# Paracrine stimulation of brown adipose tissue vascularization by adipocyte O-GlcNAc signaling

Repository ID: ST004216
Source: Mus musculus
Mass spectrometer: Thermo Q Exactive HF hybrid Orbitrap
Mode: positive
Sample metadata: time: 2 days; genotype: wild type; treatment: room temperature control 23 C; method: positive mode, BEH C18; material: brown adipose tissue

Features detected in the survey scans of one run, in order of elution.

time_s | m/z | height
584 | 76.315 | 8.3e5
584 | 141.137 | 8.0e5
584 | 184.170 | 7.7e5
584 | 163.148 | 7.6e5
584 | 664.440 | 7.5e5
584 | 283.596 | 7.5e5
584 | 373.211 | 6.4e5
584 | 141.139 | 6.2e5
584 | 169.622 | 6.1e5
584 | 76.315 | 5.7e5
584 | 121.101 | 5.7e5
584 | 283.587 | 5.6e5
584 | 170.154 | 5.4e5
584 | 280.980 | 5.2e5
584 | 536.372 | 5.0e5
584 | 496.422 | 5.0e5
584 | 149.133 | 4.9e5
584 | 100.076 | 4.5e5
584 | 156.139 | 3.9e5
584 | 123.117 | 3.8e5
584 | 128.107 | 3.8e5
584 | 314.305 | 3.8e5
584 | 811.669 | 3.5e5
584 | 302.798 | 3.3e5
584 | 93.070 | 3.2e5
584 | 74.097 | 3.2e5
584 | 71.070 | 3.1e5
584 | 383.167 | 3.2e6
584 | 367.194 | 2.8e6
584 | 311.237 | 2.2e6
584 | 280.976 | 8.1e5
584 | 91.054 | 7.7e5
584 | 135.117 | 6.6e5
584 | 118.979 | 6.1e5
584 | 350.254 | 6.0e5
584 | 611.536 | 5.3e5
584 | 82.311 | 4.7e5
584 | 239.149 | 4.7e5
584 | 387.163 | 4.7e5
584 | 252.217 | 4.1e5
584 | 94.041 | 3.7e5
584 | 177.164 | 3.5e5
584 | 282.600 | 3.3e5
584 | 274.274 | 3.1e5
584 | 309.203 | 3.1e5
584 | 111.081 | 3.1e5
584 | 338.199 | 2.9e5
585 | 382.204 | 1.7e6
585 | 415.237 | 1.2e6
585 | 325.755 | 1.1e6
585 | 337.292 | 9.4e5
585 | 88.315 | 9.1e5
585 | 127.979 | 7.3e5
585 | 88.316 | 6.6e5
585 | 452.395 | 6.4e5
585 | 369.298 | 6.1e5
585 | 408.369 | 5.3e5
585 | 325.271 | 4.2e5
585 | 612.556 | 3.9e5
585 | 228.121 | 3.7e5
585 | 239.237 | 2.3e6
585 | 369.240 | 1.8e6
585 | 101.009 | 1.7e6
585 | 508.377 | 8.9e5
585 | 161.012 | 8.7e5
585 | 130.988 | 8.6e5
585 | 431.209 | 8.2e5
585 | 257.247 | 6.2e5
585 | 300.202 | 4.1e5
585 | 106.964 | 3.5e5
585 | 364.342 | 3.2e5
585 | 82.820 | 3.0e5
586 | 84.960 | 3.8e6
586 | 519.450 | 8.3e5
586 | 282.259 | 6.8e5
586 | 163.988 | 4.4e5
586 | 177.981 | 3.9e5
586 | 388.254 | 3.7e5
586 | 207.159 | 4.8e6
586 | 287.237 | 4.0e6
586 | 358.170 | 1.7e6
586 | 133.035 | 1.5e6
586 | 221.154 | 1.4e6
586 | 349.211 | 1.2e6
586 | 185.115 | 1.0e6
586 | 235.169 | 8.7e5
586 | 343.203 | 7.6e5
586 | 337.273 | 3.8e5
586 | 155.106 | 3.3e5
586 | 172.988 | 2.9e5
587 | 313.235 | 4.7e6
587 | 70.569 | 3.4e6
587 | 263.237 | 2.8e6
587 | 482.324 | 1.9e6
587 | 337.235 | 8.8e5
587 | 522.598 | 8.3e5
587 | 303.249 | 8.2e5
587 | 420.345 | 4.5e5
587 | 127.112 | 4.4e5
587 | 113.096 | 3.6e5
